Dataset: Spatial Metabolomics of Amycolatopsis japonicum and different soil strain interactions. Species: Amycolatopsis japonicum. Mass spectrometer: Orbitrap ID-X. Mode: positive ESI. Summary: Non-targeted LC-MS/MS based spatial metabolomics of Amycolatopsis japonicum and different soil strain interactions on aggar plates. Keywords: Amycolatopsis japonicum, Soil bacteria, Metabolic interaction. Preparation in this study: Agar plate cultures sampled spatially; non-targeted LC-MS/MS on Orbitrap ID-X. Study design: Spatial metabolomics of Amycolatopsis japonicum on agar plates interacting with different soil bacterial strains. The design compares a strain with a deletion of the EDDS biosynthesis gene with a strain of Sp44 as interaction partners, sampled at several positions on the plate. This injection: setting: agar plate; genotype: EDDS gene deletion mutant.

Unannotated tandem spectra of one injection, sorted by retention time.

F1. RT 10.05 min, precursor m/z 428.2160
|mass/charge|INTENSITY %|
|:-:|:-:|
|209.0670|100|
|270.0906|99|
|237.0617|93|
|238.0648|92|
|269.0876|77|
|271.0934|73|
|210.0704|70|
|378.1800|60|
|239.0677|58|
|428.2175|54|
|208.0634|51|
|236.0581|43|
|414.2010|37|
|268.0845|33|
|211.0733|33|
|410.2062|30|
|376.1741|20|
|350.1865|16|
|242.0957|13|
|351.1937|13|
|241.0929|11|
|396.1888|9|

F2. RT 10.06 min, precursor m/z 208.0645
|mass/charge|INTENSITY %|
|:-:|:-:|
|115.9641|100|
|179.0607|94|
|116.9618|50|
|208.0636|38|
|180.0684|33|
|153.0576|23|
|98.9613|18|
|75.9353|12|
|116.9697|10|
|134.9727|9|
|57.9347|9|
|84.9454|8|
|133.9744|7|
|97.9539|7|
|99.9650|7|
|74.9375|6|
|154.0653|4|
|117.9756|4|
|140.0489|4|
|102.9560|4|

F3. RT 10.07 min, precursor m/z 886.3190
|mass/charge|INTENSITY %|
|:-:|:-:|
|740.2689|100|
|463.1749|43|
|448.1935|33|
|462.1727|26|
|447.1901|23|
|708.2424|21|
|739.2650|16|
|449.1959|16|
|461.1689|15|
|676.2196|14|
|648.2131|14|
|375.1714|14|
|376.1765|11|
|583.1449|11|
|570.1401|10|
|407.1977|10|
|569.1354|9|
|680.2441|9|
|726.2562|9|
|584.1523|8|
|236.9296|8|
|408.1990|7|

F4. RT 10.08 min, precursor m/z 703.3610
|mass/charge|INTENSITY %|
|:-:|:-:|
|89.0614|100|
|408.2145|67|
|133.0887|62|
|375.1793|38|
|407.2065|24|
|376.1867|19|
|344.1592|19|
|504.3219|17|
|503.3185|14|
|316.1645|14|
|90.0646|14|
|89.0546|13|
|348.1913|13|
|112.0525|10|
|87.0453|10|
|177.1150|8|
|134.0912|8|
|409.2193|7|
|221.1395|6|
|90.0587|5|
|347.1786|5|
|178.1190|5|

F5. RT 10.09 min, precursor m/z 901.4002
|mass/charge|INTENSITY %|
|:-:|:-:|
|477.1995|100|
|447.1889|38|
|445.1728|14|
|306.0613|4|
|337.0109|4|
|290.0659|4|

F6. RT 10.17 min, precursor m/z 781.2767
|mass/charge|INTENSITY %|
|:-:|:-:|
|408.2040|100|
|375.1697|27|
|374.0779|26|
|344.1516|20|
|376.1778|18|
|348.1831|12|
|316.1570|12|
|407.1962|11|
|373.0698|8|
|380.1730|5|
|781.2740|4|
|348.1438|3|
|349.1905|3|
|347.1744|2|
|251.0803|2|
|356.0684|2|
|623.1423|2|

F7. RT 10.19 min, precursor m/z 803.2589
|mass/charge|INTENSITY %|
|:-:|:-:|
|396.0605|100|
|803.2573|32|
|430.1873|14|
|246.9979|2|

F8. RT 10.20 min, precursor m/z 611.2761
|mass/charge|INTENSITY %|
|:-:|:-:|
|422.2213|100|
|285.2434|84|
|439.1303|53|
|201.0870|50|
|313.2745|47|
|358.1684|30|
|390.1946|24|
|421.2141|24|
|362.2001|21|
|330.1733|20|
|440.1385|19|
|219.0983|17|
|611.2794|16|
|389.1869|15|
|379.1094|13|
|407.1039|12|
|299.0639|11|
|155.0102|11|
|547.2228|9|
|380.1212|8|
|322.0951|6|
|277.0989|6|

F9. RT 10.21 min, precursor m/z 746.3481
|mass/charge|INTENSITY %|
|:-:|:-:|
|349.1969|100|
|89.0609|31|
|133.0879|19|
|375.1769|17|
|317.1705|10|
|547.3425|6|
|251.0856|6|
|267.0810|6|
|177.1153|4|
|335.1808|4|
|349.1445|4|
|87.0453|3|
|264.0935|3|
|349.1213|3|
|347.1807|3|

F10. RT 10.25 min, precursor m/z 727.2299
|mass/charge|INTENSITY %|
|:-:|:-:|
|569.1342|100|
|509.1134|38|
|375.1345|16|
|541.1025|13|
|570.1423|11|
|537.1082|10|
|510.1216|8|
|331.1443|8|
|458.2179|5|
|407.1602|5|
|494.0899|4|
|727.2299|4|
|635.1833|3|
|299.1181|3|
|301.0958|3|
|240.0898|3|
|542.1124|2|
|695.2040|2|
|323.1400|2|
|430.1870|2|

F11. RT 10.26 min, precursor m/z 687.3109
|mass/charge|INTENSITY %|
|:-:|:-:|
|408.2046|100|
|375.1701|45|
|407.1967|22|
|376.1783|22|
|344.1517|20|
|348.1835|17|
|316.1575|17|
|277.0970|7|
|347.1749|7|
|89.0596|5|
|408.1425|3|
|349.1909|3|
|380.1689|3|
|133.0846|3|
|408.2672|3|
|251.0808|3|
|687.3062|3|
|239.0797|2|
|148.9099|2|
|354.8395|2|
|183.1292|2|

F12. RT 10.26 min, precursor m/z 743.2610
|mass/charge|INTENSITY %|
|:-:|:-:|
|569.1448|100|
|509.1226|38|
|345.1657|38|
|373.1612|29|
|405.1883|23|
|570.1525|16|
|391.1722|15|
|537.1177|10|
|423.1993|10|
|541.1130|10|
|510.1301|7|
|555.1296|5|
|240.0932|4|
|693.2355|4|
|251.0858|4|
|494.1005|4|
|335.1092|4|
|331.1496|3|
|277.1022|3|
|568.9846|3|
|569.0374|2|
|359.1442|2|

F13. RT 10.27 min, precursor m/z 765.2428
|mass/charge|INTENSITY %|
|:-:|:-:|
|342.0494|100|
|733.2167|42|
|445.1729|41|
|765.2415|37|
|446.1796|9|
|343.0590|7|
|592.1154|4|
|311.0702|3|
|391.1674|3|
|191.0923|3|
|142.8671|2|

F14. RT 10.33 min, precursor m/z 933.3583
|mass/charge|INTENSITY %|
|:-:|:-:|
|327.0278|100|
|313.0123|93|
|495.1432|89|
|420.1352|76|
|354.0510|71|
|762.2205|63|
|341.0073|62|
|283.0019|59|
|325.0230|58|
|342.0148|58|
|478.1407|52|
|315.0279|45|
|343.0225|40|
|591.0826|40|
|368.0305|33|
|527.1697|28|
|331.0228|24|
|590.0750|24|
|482.1352|20|
|496.1487|16|
|336.0379|16|
|355.9940|15|

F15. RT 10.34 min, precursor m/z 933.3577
|mass/charge|INTENSITY %|
|:-:|:-:|
|327.0280|100|
|313.0126|99|
|342.0119|82|
|495.1437|66|
|496.1472|63|
|763.2245|62|
|420.1356|59|
|341.0078|58|
|325.0231|54|
|354.0510|50|
|592.0833|46|
|343.0213|45|
|314.0168|45|
|315.0278|44|
|421.1388|43|
|328.0309|42|
|591.0773|41|
|283.0019|41|
|479.1443|36|
|326.0174|29|
|478.1430|27|
|336.0396|27|

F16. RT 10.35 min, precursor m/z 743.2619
|mass/charge|INTENSITY %|
|:-:|:-:|
|569.1450|100|
|509.1227|39|
|570.1528|19|
|373.1613|17|
|423.1992|14|
|391.1722|12|
|375.1765|12|
|541.1139|12|
|537.1196|9|
|407.2038|8|
|510.1306|8|
|405.1884|8|
|345.1658|7|
|693.2352|7|
|408.2116|7|
|240.0930|6|
|335.1079|5|
|251.0855|4|
|494.0992|4|
|555.1285|4|
|554.1203|4|
|711.2469|4|

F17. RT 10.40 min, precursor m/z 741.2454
|mass/charge|INTENSITY %|
|:-:|:-:|
|569.1448|100|
|509.1220|42|
|389.1564|23|
|537.1184|13|
|541.1133|12|
|445.1818|11|
|570.1525|10|
|510.1302|7|
|461.2118|7|
|413.1552|7|
|421.1830|6|
|430.1938|6|
|345.1653|6|
|494.0942|4|
|240.0929|3|
|555.1263|3|
|279.1166|3|
|709.2244|3|
|569.0380|3|
|691.2107|2|
|423.2356|2|

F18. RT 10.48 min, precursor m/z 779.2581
|mass/charge|INTENSITY %|
|:-:|:-:|
|342.0507|100|
|779.2570|52|
|459.1906|50|
|747.2339|48|
|343.0587|10|
|460.2040|10|
|359.1722|6|
|376.1703|6|
|192.1819|6|
|319.2137|6|
|89.0594|6|
|696.6335|5|

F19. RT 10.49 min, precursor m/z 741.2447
|mass/charge|INTENSITY %|
|:-:|:-:|
|569.1451|100|
|509.1229|40|
|389.1568|21|
|570.1525|13|
|537.1176|11|
|541.1133|10|
|345.1662|9|
|510.1309|8|
|421.1841|6|
|494.1009|5|
|709.2299|5|
|373.1615|5|
|240.0930|4|
|405.1874|3|
|569.0356|3|
|313.1381|2|
|542.1232|2|
|649.2078|2|
|538.1226|2|
|554.1219|2|
|430.1919|2|
|555.1271|2|

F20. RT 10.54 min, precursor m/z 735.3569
|mass/charge|INTENSITY %|
|:-:|:-:|
|335.0800|100|
|98.9856|77|
|261.0416|56|
|173.0241|43|
|109.0300|11|
|383.2863|10|
|163.0628|7|
|127.0409|5|
|335.0318|4|
|95.0869|4|
|261.0078|3|
|335.0107|3|
|313.2799|3|
|155.0128|3|
|97.0296|3|
|401.2973|3|
|99.0455|2|
|239.2407|2|
|109.1029|2|

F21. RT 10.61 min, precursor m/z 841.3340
|mass/charge|INTENSITY %|
|:-:|:-:|
|408.2056|100|
|409.2136|32|
|376.1784|25|
|344.1523|23|
|316.1588|21|
|433.1456|18|
|371.0919|16|
|348.1841|15|
|432.1448|13|
|389.1017|13|
|395.1986|9|
|377.1865|9|
|415.1234|9|
|359.0948|8|
|358.1043|8|
|380.1751|7|
|345.0783|7|
|317.1667|6|
|430.1284|5|
|357.0766|5|
|375.1698|5|
|369.0729|4|

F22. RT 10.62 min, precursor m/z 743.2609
|mass/charge|INTENSITY %|
|:-:|:-:|
|375.1785|100|
|407.2059|65|
|693.2389|47|
|408.2139|41|
|711.2505|38|
|508.1175|37|
|725.2651|36|
|568.1399|33|
|679.2233|31|
|665.2449|25|
|319.0677|25|
|699.2872|22|
|347.1828|21|
|651.2267|20|
|586.1508|19|
|348.1910|18|
|605.2214|16|
|536.1146|15|
|633.2159|14|
|251.0871|13|
|344.1591|13|
|667.2601|13|

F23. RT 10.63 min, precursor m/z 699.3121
|mass/charge|INTENSITY %|
|:-:|:-:|
|422.2277|100|
|389.1926|33|
|358.1733|23|
|390.2000|19|
|421.2202|17|
|330.1789|16|
|105.0019|14|
|362.2052|12|
|89.0605|5|
|133.0874|4|
|361.1935|4|
|408.2100|4|
|375.1765|4|
|409.2091|3|
|345.1646|3|
|656.0314|3|
|678.5236|3|
|438.8052|3|
|526.5001|3|
|407.2003|3|
|136.0811|2|

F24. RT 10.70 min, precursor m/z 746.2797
|mass/charge|INTENSITY %|
|:-:|:-:|
|89.0609|100|
|133.0880|61|
|547.3425|20|
|87.0453|16|
|177.1154|14|
|103.0404|13|
|377.1910|5|
|378.1962|4|
|221.1425|4|
|131.0725|4|
|696.2537|3|
|588.1590|3|
|175.0992|3|
|376.1826|3|
|422.2290|2|
|423.2307|2|
|561.3232|2|
|375.1771|2|

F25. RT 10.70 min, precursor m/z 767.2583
|mass/charge|INTENSITY %|
|:-:|:-:|
|767.2567|100|
|444.2014|26|
|610.1326|14|
|609.1288|7|
|359.0482|7|
|550.1098|6|
|735.2365|6|
|358.0460|6|
|287.0801|5|
|408.2083|4|
|360.0517|4|
|749.2491|4|
|406.4737|4|
|431.1906|4|
|273.7320|3|
|413.0226|3|
|214.8581|3|
|152.9007|2|
|196.0822|2|
|111.0662|2|
|128.1577|2|

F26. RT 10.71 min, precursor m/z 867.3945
|mass/charge|INTENSITY %|
|:-:|:-:|
|461.2058|100|
|133.0858|53|
|460.1962|32|
|134.0893|28|
|430.1864|27|
|429.1772|23|
|475.2229|20|
|90.0629|18|
|177.1125|17|
|459.1872|12|
|682.4167|10|
|290.0640|10|
|444.1992|10|
|681.4084|8|
|659.5817|8|
|345.0832|7|
|175.0967|7|
|91.0640|6|
|113.1116|4|

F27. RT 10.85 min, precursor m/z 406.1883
|mass/charge|INTENSITY %|
|:-:|:-:|
|346.1679|100|
|406.1899|96|
|374.1631|64|
|224.0585|30|
|206.0477|25|
|314.1420|22|
|286.1475|21|
|378.1580|19|
|284.0754|18|
|363.1346|18|
|238.0742|14|
|303.1137|12|
|283.0726|11|
|266.0679|9|
|212.1184|8|
|239.0817|7|
|342.1363|6|
|331.1077|5|
|290.0683|5|
|262.0740|4|
|234.0791|4|
|277.0969|4|

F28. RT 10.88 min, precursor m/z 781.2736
|mass/charge|INTENSITY %|
|:-:|:-:|
|781.2696|100|
|610.1323|12|
|609.1274|8|
|359.0472|7|
|749.2360|7|
|358.0426|5|
|550.1124|5|
|430.1826|4|
|492.1697|3|
|668.2690|3|
|138.0982|2|
|143.9919|2|
|209.0053|2|

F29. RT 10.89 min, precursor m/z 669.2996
|mass/charge|INTENSITY %|
|:-:|:-:|
|408.2042|100|
|375.1698|73|
|344.1513|30|
|407.1963|28|
|376.1776|26|
|316.1564|21|
|115.0858|18|
|348.1828|18|
|347.1746|6|
|389.1862|6|
|277.0966|6|
|498.2110|5|
|379.3308|5|
|349.1919|5|
|380.1730|4|
|397.3424|3|
|480.2029|3|
|375.1155|3|
|240.0905|3|
|251.0804|3|
|348.1461|3|
|116.0706|3|

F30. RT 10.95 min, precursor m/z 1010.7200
|mass/charge|INTENSITY %|
|:-:|:-:|
|133.0867|100|
|177.1137|31|
|1010.7261|27|
|811.4973|22|
|221.1398|9|
|353.2207|8|
|175.0984|6|

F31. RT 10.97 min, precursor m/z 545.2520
|mass/charge|INTENSITY %|
|:-:|:-:|
|408.2043|100|
|545.2518|71|
|376.1772|47|
|344.1518|40|
|316.1569|30|
|348.1827|25|
|388.1294|25|
|387.1185|24|
|264.0891|20|
|363.1617|18|
|356.1023|18|
|328.1077|13|
|513.2245|10|
|277.0974|9|
|485.2297|8|
|289.1709|8|
|327.0999|8|
|349.1904|7|
|239.0810|7|
|89.0593|7|
|329.1154|6|
|291.1138|6|

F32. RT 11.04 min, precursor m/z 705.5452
|mass/charge|INTENSITY %|
|:-:|:-:|
|89.0608|100|
|133.0879|49|
|90.0642|25|
|134.0913|21|
|506.3239|15|
|505.3213|14|
|87.0452|10|
|135.0928|10|
|91.0653|9|
|177.1152|9|
|444.2099|6|
|178.1185|5|
|504.3184|5|
|284.0892|4|
|179.1204|3|
|88.0487|3|
|443.2030|2|
|136.0956|2|
|221.1405|2|

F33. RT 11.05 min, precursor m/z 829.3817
|mass/charge|INTENSITY %|
|:-:|:-:|
|779.3435|100|
|747.3179|94|
|811.3701|85|
|719.3230|55|
|829.3800|41|
|687.2959|39|
|715.2915|29|
|624.2363|21|
|240.0892|21|
|751.3485|19|
|659.3011|18|
|485.1252|17|
|621.2151|15|
|655.2576|14|
|752.3549|14|
|623.2323|11|
|593.2182|10|
|797.3575|10|
|644.2630|9|
|642.2468|9|
|239.0816|9|
|691.3231|9|

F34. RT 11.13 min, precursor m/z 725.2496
|mass/charge|INTENSITY %|
|:-:|:-:|
|569.1448|100|
|509.1229|39|
|430.1943|34|
|541.1136|13|
|537.1191|10|
|570.1512|8|
|458.2256|7|
|510.1297|7|
|555.1279|5|
|494.0990|5|
|373.1610|4|
|301.0995|4|
|240.0937|4|
|725.2554|4|
|416.1786|3|
|444.2096|3|
|405.1869|3|
|554.1170|3|
|345.0883|2|
|569.0393|2|
|693.2317|2|
|335.1052|2|

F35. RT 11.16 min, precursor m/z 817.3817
|mass/charge|INTENSITY %|
|:-:|:-:|
|735.3190|100|
|767.3447|76|
|799.3713|65|
|707.3236|48|
|817.3828|37|
|675.2988|33|
|395.1975|27|
|703.2922|25|
|739.3513|21|
|624.2380|19|
|485.1251|17|
|361.1550|17|
|381.1816|16|
|375.1707|14|
|409.2128|12|
|641.2394|12|
|647.3045|12|
|655.2575|12|
|679.3275|12|
|740.3579|11|
|253.0610|10|
|660.2566|10|

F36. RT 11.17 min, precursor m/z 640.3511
|mass/charge|INTENSITY %|
|:-:|:-:|
|408.2040|100|
|376.1768|26|
|344.1515|25|
|316.1567|16|
|348.1828|11|
|640.3497|10|
|409.2112|9|
|89.0591|6|
|278.1038|6|
|349.1907|5|
|395.1972|5|
|377.1854|4|
|435.2267|4|
|133.0853|4|
|345.1590|3|
|277.0963|3|
|375.1694|3|
|380.1731|3|
|231.1372|3|
|410.2154|2|
|622.3366|2|
|317.1640|2|

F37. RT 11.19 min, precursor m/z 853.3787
|mass/charge|INTENSITY %|
|:-:|:-:|
|853.3782|100|
|696.2557|40|
|539.1328|21|
|430.1862|13|
|538.1249|9|
|695.2482|8|
|373.0788|7|
|458.1814|6|
|682.2386|3|
|261.0623|3|
|710.2713|3|
|416.1704|2|
|274.0710|2|
|374.0862|1|
|681.2333|1|
|540.1400|1|
|345.0840|1|
|387.0947|1|
|625.1686|1|
|664.2281|1|
|697.2657|1|
|520.1149|1|

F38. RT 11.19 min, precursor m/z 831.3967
|mass/charge|INTENSITY %|
|:-:|:-:|
|749.3350|100|
|781.3613|84|
|813.3878|78|
|721.3398|54|
|831.3998|51|
|689.3140|34|
|517.1526|24|
|717.3093|24|
|485.1258|19|
|753.3665|19|
|661.3193|17|
|754.3759|16|
|655.2567|16|
|674.2750|13|
|624.2394|13|
|623.2361|10|
|406.1907|10|
|693.3460|10|
|642.2481|10|
|240.0900|10|
|457.1310|8|
|673.3080|8|

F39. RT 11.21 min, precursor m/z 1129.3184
|mass/charge|INTENSITY %|
|:-:|:-:|
|355.0702|100|
|299.0629|84|
|221.0850|78|
|359.0291|67|
|149.0450|64|
|239.0954|59|
|429.0903|52|
|225.0436|47|
|356.0709|46|
|281.0528|41|
|357.0690|36|
|285.0110|35|
|300.0639|31|
|360.0287|27|
|341.0186|25|
|430.0918|25|
|301.0614|23|
|431.0886|21|
|167.0558|20|
|361.0259|20|
|344.9768|19|
|222.0861|18|

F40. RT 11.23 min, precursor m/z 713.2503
|mass/charge|INTENSITY %|
|:-:|:-:|
|569.1450|100|
|509.1228|46|
|541.1135|12|
|537.1181|11|
|555.1287|8|
|570.1527|8|
|510.1308|7|
|393.1885|7|
|361.1610|7|
|494.0993|5|
|309.1656|4|
|334.1735|3|
|375.1770|3|
|240.0933|3|
|569.0374|3|
|554.1219|2|
|568.9854|2|
|621.2137|2|

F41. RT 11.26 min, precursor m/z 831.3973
|mass/charge|INTENSITY %|
|:-:|:-:|
|749.3329|100|
|781.3596|73|
|813.3857|66|
|721.3384|46|
|831.3965|37|
|689.3123|32|
|717.3074|26|
|485.1247|19|
|624.2376|18|
|753.3646|17|
|655.2554|16|
|661.3173|14|
|642.2478|12|
|754.3724|12|
|375.1703|11|
|693.3433|11|
|623.2328|10|
|409.2130|9|
|240.0891|9|
|673.3131|9|
|657.2816|8|
|517.1507|8|

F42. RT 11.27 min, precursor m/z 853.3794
|mass/charge|INTENSITY %|
|:-:|:-:|
|697.2607|100|
|696.2548|57|
|539.1318|36|
|540.1381|31|
|431.1908|17|
|430.1875|15|
|538.1268|12|
|373.0804|8|
|695.2507|7|
|459.1864|7|
|374.0839|6|
|458.1830|6|
|94.9276|5|
|261.0640|4|
|711.2754|4|
|94.9353|4|
|274.0726|4|
|682.2351|4|
|541.1461|3|
|414.1525|3|
|665.2321|2|
|262.0671|2|

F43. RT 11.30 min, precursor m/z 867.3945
|mass/charge|INTENSITY %|
|:-:|:-:|
|867.3943|100|
|696.2560|25|
|710.2713|23|
|539.1332|21|
|430.1868|12|
|538.1255|10|
|373.0795|8|
|695.2480|8|
|444.2022|6|
|458.1817|5|
|709.2635|4|
|261.0633|3|
|472.1974|3|
|274.0714|2|
|374.0878|2|
|540.1401|2|
|345.0839|1|
|387.0949|1|
|289.0584|1|
|520.1144|1|
|678.2469|1|
|664.2311|1|

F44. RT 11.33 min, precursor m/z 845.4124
|mass/charge|INTENSITY %|
|:-:|:-:|
|845.4139|100|
|827.4036|98|
|795.3773|81|
|763.3510|80|
|735.3561|45|
|813.3877|41|
|517.1523|33|
|753.3669|28|
|703.3304|26|
|485.1263|25|
|731.3247|22|
|677.4825|21|
|781.3618|21|
|767.3819|15|
|582.2272|14|
|768.3909|14|
|674.2749|13|
|638.2535|13|
|675.3335|13|
|669.2728|12|
|786.4004|10|
|656.2650|10|

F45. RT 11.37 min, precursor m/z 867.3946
|mass/charge|INTENSITY %|
|:-:|:-:|
|867.3928|100|
|696.2549|30|
|710.2703|28|
|539.1323|25|
|538.1246|15|
|695.2476|12|
|430.1860|9|
|709.2623|9|
|444.2015|7|
|373.0788|6|
|458.1810|3|
|261.0624|3|
|472.1953|2|
|274.0710|2|
|480.1197|2|
|540.1421|2|
|520.1111|2|
|625.1667|1|
|374.0872|1|
|345.0847|1|
|651.2556|1|
|387.0942|1|

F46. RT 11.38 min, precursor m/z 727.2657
|mass/charge|INTENSITY %|
|:-:|:-:|
|569.1451|100|
|509.1228|64|
|555.1289|28|
|537.1182|16|
|510.1300|8|
|407.2041|7|
|570.1516|7|
|541.1133|6|
|375.1768|6|
|494.1000|6|
|323.1811|4|
|240.0936|4|
|556.1385|3|
|727.2765|3|
|568.9844|2|
|635.2250|2|
|569.0382|2|
|348.1887|2|
|509.0304|2|

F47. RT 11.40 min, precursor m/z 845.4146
|mass/charge|INTENSITY %|
|:-:|:-:|
|763.3482|100|
|795.3745|73|
|827.4007|68|
|735.3528|47|
|845.4100|36|
|703.3273|31|
|731.3218|25|
|409.2120|19|
|767.3787|18|
|485.1239|16|
|638.2523|16|
|675.3306|14|
|768.3870|12|
|423.2276|11|
|707.3572|10|
|669.2695|10|
|240.0886|9|
|656.2620|9|
|389.1859|9|
|375.1697|8|
|687.3300|8|
|637.2480|8|

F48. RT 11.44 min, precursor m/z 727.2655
|mass/charge|INTENSITY %|
|:-:|:-:|
|570.1481|100|
|510.1261|44|
|569.1449|26|
|509.1225|14|
|538.1219|10|
|571.1562|8|
|511.1335|8|
|542.1179|6|
|408.2085|6|
|495.1034|5|
|376.1811|5|
|636.2300|4|
|407.2037|4|
|555.1259|4|
|240.0926|4|
|696.2530|3|
|570.0388|3|
|375.1752|3|
|537.1184|2|
|348.1879|2|
|569.9902|2|
|349.1923|2|

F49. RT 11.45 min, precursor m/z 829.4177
|mass/charge|INTENSITY %|
|:-:|:-:|
|408.2049|100|
|422.2205|98|
|829.4178|49|
|344.1519|28|
|376.1783|27|
|358.1676|24|
|316.1574|24|
|390.1942|23|
|330.1729|22|
|348.1835|18|
|362.1993|13|
|797.3900|12|
|526.1646|12|
|597.2512|8|
|737.3696|8|
|611.2659|8|
|769.3956|7|
|765.3629|7|
|626.2546|6|
|349.1904|6|
|640.2675|6|
|671.2847|6|

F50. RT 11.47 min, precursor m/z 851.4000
|mass/charge|INTENSITY %|
|:-:|:-:|
|444.2018|100|
|430.1860|100|
|851.3975|59|
|345.0841|12|
|371.1726|6|
|385.1884|5|
|431.1935|4|
|445.2094|4|
|443.1933|4|
|429.1786|4|
|346.0916|3|
|694.2743|2|

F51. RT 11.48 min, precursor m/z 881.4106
|mass/charge|INTENSITY %|
|:-:|:-:|
|881.4102|100|
|710.2717|44|
|539.1328|23|
|444.2022|12|
|709.2637|9|
|538.1240|7|
|373.0793|6|
|651.2588|5|
|472.1975|5|
|480.1177|3|
|261.0630|2|
|849.3793|2|
|374.0858|2|
|97.9377|2|
|677.4833|2|
|97.9304|2|
|479.1119|2|
|430.1860|2|
|724.2952|1|
|678.2341|1|
|540.1426|1|
|329.0554|1|

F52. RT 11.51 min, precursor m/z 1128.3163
|mass/charge|INTENSITY %|
|:-:|:-:|
|355.0696|100|
|299.0620|82|
|359.0283|61|
|221.0843|61|
|429.0893|54|
|239.0950|51|
|149.0445|49|
|225.0428|46|
|356.0703|46|
|430.0896|37|
|281.0516|35|
|285.0102|34|
|360.0282|26|
|300.0626|25|
|341.0186|23|
|167.0552|20|
|222.0852|20|
|344.9758|18|
|415.0360|17|
|418.9962|15|
|227.0220|14|
|268.9785|14|

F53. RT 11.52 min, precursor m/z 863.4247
|mass/charge|INTENSITY %|
|:-:|:-:|
|283.0542|100|
|284.0576|84|
|285.0532|64|
|455.1970|57|
|456.1945|54|
|813.3978|49|
|442.1832|45|
|441.1804|37|
|781.3757|36|
|863.4258|34|
|440.1778|33|
|454.1943|25|
|845.4243|20|
|251.0284|17|
|795.5454|17|
|831.3979|16|
|407.1990|14|
|753.3743|14|
|252.0315|12|
|371.9905|10|
|823.0780|10|
|721.3320|9|

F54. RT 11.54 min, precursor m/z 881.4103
|mass/charge|INTENSITY %|
|:-:|:-:|
|881.4089|100|
|710.2703|18|
|444.2017|13|
|539.1320|7|
|709.2634|7|
|538.1241|4|
|445.2091|3|
|289.0575|2|
|373.0782|2|
|427.1626|2|
|472.1956|2|
|97.9380|2|
|459.1887|2|
|461.2057|1|
|261.0622|1|
|97.9299|1|
|540.1382|1|
|274.0719|1|
|385.1890|1|
|345.0847|1|
|678.2432|1|
|443.1928|1|

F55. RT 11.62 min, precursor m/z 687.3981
|mass/charge|INTENSITY %|
|:-:|:-:|
|687.3959|100|
|375.1684|75|
|429.1768|60|
|389.1840|58|
|443.1924|47|
|89.0591|29|
|133.0853|21|
|407.1942|18|
|619.4341|12|
|421.2098|12|
|423.2205|11|
|619.5264|11|
|361.1889|9|
|347.1742|8|
|422.2161|6|
|459.2791|6|
|267.1924|5|
|460.2790|5|
|177.1113|5|
|359.1689|5|
|87.0434|5|
|251.0798|4|

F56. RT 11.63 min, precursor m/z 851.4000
|mass/charge|INTENSITY %|
|:-:|:-:|
|444.2024|100|
|430.1866|100|
|851.3991|71|
|345.0844|12|
|371.1729|5|
|385.1891|5|
|445.2098|3|
|431.1943|3|
|429.1791|3|
|443.1942|3|
|346.0921|3|
|694.2663|2|
|359.1001|2|

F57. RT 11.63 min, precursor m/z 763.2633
|mass/charge|INTENSITY %|
|:-:|:-:|
|342.0494|100|
|763.2621|29|
|443.1941|29|
|731.2358|21|
|343.0574|11|
|444.2021|7|
|389.1859|7|
|592.1238|3|
|559.5174|3|
|564.1290|2|
|421.2116|2|

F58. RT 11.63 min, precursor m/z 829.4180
|mass/charge|INTENSITY %|
|:-:|:-:|
|422.2199|100|
|408.2042|100|
|829.4142|36|
|344.1516|27|
|358.1671|26|
|376.1776|24|
|316.1569|22|
|390.1935|22|
|330.1725|19|
|348.1830|19|
|362.1990|13|
|407.1958|9|
|797.3868|9|
|421.2121|8|
|815.3982|6|
|380.1724|6|
|765.3624|5|
|277.0969|5|
|337.1186|5|
|389.1854|5|
|363.2055|5|
|419.1975|4|

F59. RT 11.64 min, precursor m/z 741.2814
|mass/charge|INTENSITY %|
|:-:|:-:|
|569.1448|100|
|509.1225|41|
|537.1176|11|
|570.1526|8|
|510.1306|7|
|541.1133|7|
|421.2198|6|
|389.1930|5|
|494.0999|4|
|240.0932|4|
|649.2457|3|
|709.2654|3|
|362.2048|3|
|569.0370|3|
|554.1196|2|
|568.9846|2|

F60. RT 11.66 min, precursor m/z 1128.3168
|mass/charge|INTENSITY %|
|:-:|:-:|
|355.0694|100|
|299.0620|79|
|429.0883|59|
|359.0280|56|
|221.0847|55|
|239.0952|49|
|149.0449|42|
|225.0431|38|
|281.0518|34|
|285.0099|28|
|341.0176|20|
|344.9757|17|
|415.0368|16|
|167.0557|16|
|295.1039|13|
|227.0225|12|
|418.9949|10|
|268.9781|9|
|503.1067|7|
|283.0310|7|
|373.0801|5|
|400.9852|5|

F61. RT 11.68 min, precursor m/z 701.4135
|mass/charge|INTENSITY %|
|:-:|:-:|
|389.1928|100|
|701.4240|87|
|443.2018|65|
|421.2189|16|
|361.1975|13|
|375.1763|13|
|89.0607|12|
|133.0878|11|
|633.4673|10|
|429.1874|8|
|281.2130|6|
|105.0015|4|
|251.0845|4|
|106.9974|3|
|101.8630|3|
|212.2264|3|
|358.4161|3|

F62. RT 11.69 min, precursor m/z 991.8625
|mass/charge|INTENSITY %|
|:-:|:-:|
|559.5190|100|
|455.3328|17|
|226.1032|10|
|898.1260|9|
|429.4597|9|
|439.1655|8|
|304.6747|8|
|513.1409|7|
|318.8650|7|
|406.8059|7|
|152.9546|6|
|107.8445|5|

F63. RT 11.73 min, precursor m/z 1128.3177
|mass/charge|INTENSITY %|
|:-:|:-:|
|355.0699|100|
|299.0622|73|
|429.0895|58|
|359.0285|57|
|221.0847|54|
|239.0952|41|
|149.0448|38|
|225.0431|36|
|281.0520|35|
|285.0104|27|
|341.0186|20|
|167.0555|15|
|344.9766|15|
|415.0370|14|
|418.9962|11|
|295.1039|10|
|227.0229|10|
|268.9788|10|
|503.1085|10|
|324.9867|6|
|283.0315|5|
|373.0810|5|
